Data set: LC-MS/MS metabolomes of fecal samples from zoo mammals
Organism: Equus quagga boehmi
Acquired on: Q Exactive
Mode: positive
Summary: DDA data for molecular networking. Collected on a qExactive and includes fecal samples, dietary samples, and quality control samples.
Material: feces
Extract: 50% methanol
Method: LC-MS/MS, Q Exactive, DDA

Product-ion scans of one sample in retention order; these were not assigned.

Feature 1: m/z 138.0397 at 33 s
{[56.9651,0.60];[60.9579,0.03];[84.9597,1.00];[90.9478,0.05];[97.9912,0.06];[100.0245,0.05];[102.9703,0.16];[103.0240,0.03];[115.0240,0.17];[120.9806,0.04];[128.9508,0.03];[133.0346,0.61]}

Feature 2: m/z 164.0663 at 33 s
{[72.0808,0.02];[82.0137,0.06];[100.0243,0.37];[105.0216,0.13];[105.0330,0.03];[107.0007,0.03];[118.0348,0.13];[123.0319,0.05];[123.0403,0.03];[133.0164,0.04];[133.0343,0.03];[134.0354,0.02];[135.0318,1.00];[136.0350,0.07];[146.0297,0.03];[153.0423,0.35];[154.0458,0.03];[158.0477,0.04]}

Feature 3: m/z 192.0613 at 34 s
{[100.0244,0.05];[105.0034,0.02];[105.9628,0.03];[107.9598,0.03];[110.0087,0.14];[128.0192,1.00];[146.0299,0.20];[147.9925,0.04];[148.9898,0.03];[151.0355,0.04];[163.9876,0.20];[164.9846,0.21]}

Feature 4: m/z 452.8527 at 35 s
{[80.9479,0.38];[82.9449,0.24];[90.9767,0.06];[96.9218,0.21];[106.9505,0.07];[112.8957,1.00];[114.8932,0.12];[122.9244,0.19];[180.9044,0.05];[198.8618,0.08];[200.8597,0.05];[202.8858,0.05];[206.8938,0.03];[208.8907,0.07];[220.8965,0.05];[254.8992,0.07];[262.8419,0.03];[270.8730,0.29]}

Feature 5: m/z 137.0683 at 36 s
{[62.9819,0.44];[88.9974,0.08];[96.9219,0.17];[104.9923,1.00];[127.1281,0.04];[130.1248,0.05];[137.0686,0.72]}

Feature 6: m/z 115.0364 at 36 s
{[52.9768,0.06];[58.0654,0.31];[87.0920,0.13];[115.0366,1.00]}

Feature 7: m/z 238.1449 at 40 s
{[86.0601,0.03];[90.9476,0.03];[98.0603,0.06];[107.9503,0.06];[125.9614,0.03];[131.9503,0.07];[133.9660,0.08];[145.9654,0.13];[149.9609,0.09];[151.9764,0.16];[163.9764,0.21];[164.9844,0.37];[177.9922,1.00];[178.9943,0.03];[179.9714,0.07];[192.0865,0.03];[206.9950,0.03];[208.0025,0.09]}

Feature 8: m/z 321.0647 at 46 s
{[149.0123,0.06];[154.9417,0.04];[154.9820,0.04];[172.9524,0.05];[199.0078,0.17];[211.0079,0.17];[223.0121,0.04];[228.0223,0.07];[228.9797,0.98];[229.0181,1.00];[241.0204,0.03];[246.9881,0.50];[247.0288,0.03];[270.0053,0.03]}

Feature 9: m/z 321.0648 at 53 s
{[149.0121,0.06];[154.9815,0.04];[172.9521,0.04];[199.0080,0.17];[211.0079,0.13];[222.0141,0.02];[223.0125,0.03];[228.0224,0.06];[228.9768,0.49];[229.0183,1.00];[246.9807,0.36]}

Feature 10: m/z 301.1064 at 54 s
{[52.9308,0.03];[83.0859,0.05];[131.0019,0.05];[164.9843,0.05];[202.9999,0.46];[209.0594,0.22];[213.0000,0.06];[221.0107,1.00];[260.0448,0.09];[291.8504,0.05]}

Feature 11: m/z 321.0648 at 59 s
{[154.9810,0.02];[172.9923,0.05];[199.0079,0.13];[211.0077,0.20];[228.0231,0.06];[228.9767,0.34];[229.0184,1.00];[246.9795,0.36];[247.0285,0.02]}

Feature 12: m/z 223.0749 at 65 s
{[81.0697,0.02];[95.0854,0.04];[109.9589,0.03];[119.0493,0.02];[123.0232,0.13];[131.0017,0.21];[135.0231,0.37];[149.0124,0.61];[149.0389,0.91];[153.0335,0.20];[164.9843,0.17];[167.0232,0.14];[167.0493,0.33];[173.0389,0.03];[182.9507,0.55];[205.0379,0.03];[205.0642,0.03];[223.0754,1.00]}

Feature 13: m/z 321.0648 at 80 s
{[149.0125,0.03];[172.9919,0.02];[199.0076,0.15];[211.0075,0.15];[221.0105,0.03];[228.0220,0.07];[228.9765,0.24];[229.0184,1.00];[246.9788,0.39]}

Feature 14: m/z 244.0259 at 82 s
{[146.9739,0.03];[158.9812,0.05];[164.9846,0.12];[202.9701,0.03];[203.0000,0.13];[214.9403,0.03];[218.9950,0.03];[221.0105,1.00];[226.0347,0.02];[244.0256,0.04]}

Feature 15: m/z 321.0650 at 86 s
{[149.0122,0.03];[164.9851,0.02];[180.9981,0.02];[199.0082,0.14];[202.9998,0.08];[209.0600,0.03];[211.0079,0.13];[221.0106,0.53];[228.0235,0.02];[228.9679,0.26];[229.0185,1.00];[246.9787,0.36];[247.0755,0.03];[265.0856,0.03]}

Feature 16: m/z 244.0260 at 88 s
{[158.9805,0.05];[164.9845,0.15];[198.1121,0.03];[202.9703,0.03];[202.9998,0.12];[214.9398,0.03];[221.0105,1.00];[244.0267,0.05]}

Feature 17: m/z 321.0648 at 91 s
{[149.0121,0.07];[164.9848,0.07];[172.9914,0.03];[191.0503,0.02];[199.0078,0.13];[209.0596,0.03];[211.0080,0.13];[221.0104,0.19];[228.0230,0.03];[228.9678,0.20];[229.0183,1.00];[246.9788,0.28];[247.0749,0.07]}

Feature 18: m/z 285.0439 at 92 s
{[57.0703,0.04];[152.0569,0.04];[154.9816,0.05];[164.9844,0.14];[203.0000,0.03];[209.0603,0.04];[211.0083,0.20];[211.0554,0.23];[211.1687,0.04];[221.0105,0.46];[229.0185,1.00];[235.0747,0.04];[239.0218,0.04];[244.9505,0.10];[247.0753,0.09];[255.0341,0.67];[265.0857,0.49];[285.0448,0.40]}

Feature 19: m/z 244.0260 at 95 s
{[116.9636,0.02];[128.0708,0.02];[146.9738,0.04];[158.9805,0.03];[164.9844,0.18];[191.0000,0.03];[198.1128,0.02];[202.9999,0.18];[214.9395,0.02];[221.0106,1.00];[244.0261,0.04]}

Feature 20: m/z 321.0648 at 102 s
{[96.0447,0.02];[149.0128,0.08];[154.9827,0.02];[167.0226,0.03];[199.0073,0.16];[211.0081,0.12];[228.0224,0.03];[228.9671,0.23];[229.0183,1.00];[246.9784,0.46];[247.0293,0.02];[309.9984,0.02]}

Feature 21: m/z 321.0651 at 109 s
{[131.0019,0.02];[149.0121,0.05];[153.0520,0.02];[154.9824,0.03];[176.0042,0.02];[199.0075,0.24];[211.0080,0.14];[228.0217,0.04];[228.9672,0.30];[229.0184,1.00];[246.9789,0.47]}

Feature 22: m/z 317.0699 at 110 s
{[84.0810,0.02];[163.0270,0.03];[170.0814,0.07];[187.0080,0.04];[219.0539,0.28];[225.0228,0.02];[235.0265,0.03];[237.0643,0.22];[239.1035,0.04];[242.0379,0.03];[243.0342,1.00];[257.1133,0.02];[269.0492,0.13];[271.1270,0.02];[299.1241,0.08];[317.0712,0.37]}

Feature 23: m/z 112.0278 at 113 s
{[56.9651,0.17];[57.0338,0.03];[62.0020,0.02];[74.9753,0.02];[75.0097,0.16];[75.0439,0.02];[84.0150,1.00];[90.0149,0.05];[93.0202,0.82];[99.0202,0.04];[112.0282,0.02]}

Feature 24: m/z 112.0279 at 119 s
{[56.9651,0.19];[57.0338,0.03];[70.9420,0.02];[75.0097,0.17];[75.0442,0.02];[84.0150,1.00];[90.0151,0.06];[93.0203,0.93];[99.0200,0.03];[112.0278,0.02]}

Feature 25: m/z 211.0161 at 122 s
{[70.9581,0.02];[88.9684,0.04];[111.9845,0.08];[113.9637,0.06];[123.0231,0.05];[128.9638,0.03];[131.9740,0.02];[135.0233,0.10];[136.0267,0.08];[137.0274,0.02];[146.9738,0.97];[152.0708,0.06];[153.0341,0.03];[164.9844,0.27];[169.9898,1.00];[174.0423,0.08];[175.0437,0.03];[188.0006,0.08]}

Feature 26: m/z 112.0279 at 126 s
{[56.9651,0.21];[57.0339,0.03];[70.9419,0.03];[74.9754,0.02];[75.0097,0.18];[84.0150,1.00];[90.0150,0.04];[93.0203,0.82];[99.0201,0.04]}

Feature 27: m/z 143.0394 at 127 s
{[55.0546,0.03];[60.9579,0.02];[69.0700,0.02];[78.9968,0.03];[83.0493,0.02];[84.0152,0.04];[84.9597,0.03];[97.0076,0.13];[97.0649,0.05];[98.0600,0.23];[102.0131,0.07];[102.0218,0.06];[112.0282,0.03];[118.9675,0.03];[120.0236,1.00];[125.0599,0.04];[126.0548,0.02]}

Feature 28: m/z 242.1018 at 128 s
{[55.0545,0.14];[83.0489,0.03];[84.0808,0.03];[101.0597,0.27];[124.0393,0.19];[128.0702,0.04];[142.0498,0.46];[149.0119,0.03];[152.0706,0.03];[156.9835,0.04];[178.0857,0.03];[196.0600,0.04];[196.0961,0.07];[200.9728,0.04];[223.1078,0.05];[224.0545,0.08];[224.0919,0.10];[242.1007,1.00]}

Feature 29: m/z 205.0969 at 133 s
{[81.0005,0.03];[87.0441,0.10];[98.0600,0.02];[113.9636,0.10];[121.9578,0.05];[133.0079,0.05];[145.0076,0.32];[151.0182,0.07];[158.1179,0.03];[160.0997,0.15];[163.0179,0.88];[164.0209,0.14];[181.0284,0.35];[182.0319,0.03];[186.0586,0.09];[186.1122,0.05];[187.0618,0.02];[205.0971,1.00]}

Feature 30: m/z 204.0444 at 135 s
{[81.0004,0.02];[97.0076,0.02];[98.0600,0.02];[121.9578,0.05];[133.0075,0.04];[140.0703,0.03];[140.1067,0.03];[145.0075,0.34];[151.0183,0.09];[158.1173,0.05];[162.0311,0.03];[163.0179,1.00];[181.0286,0.45];[186.1124,0.03]}
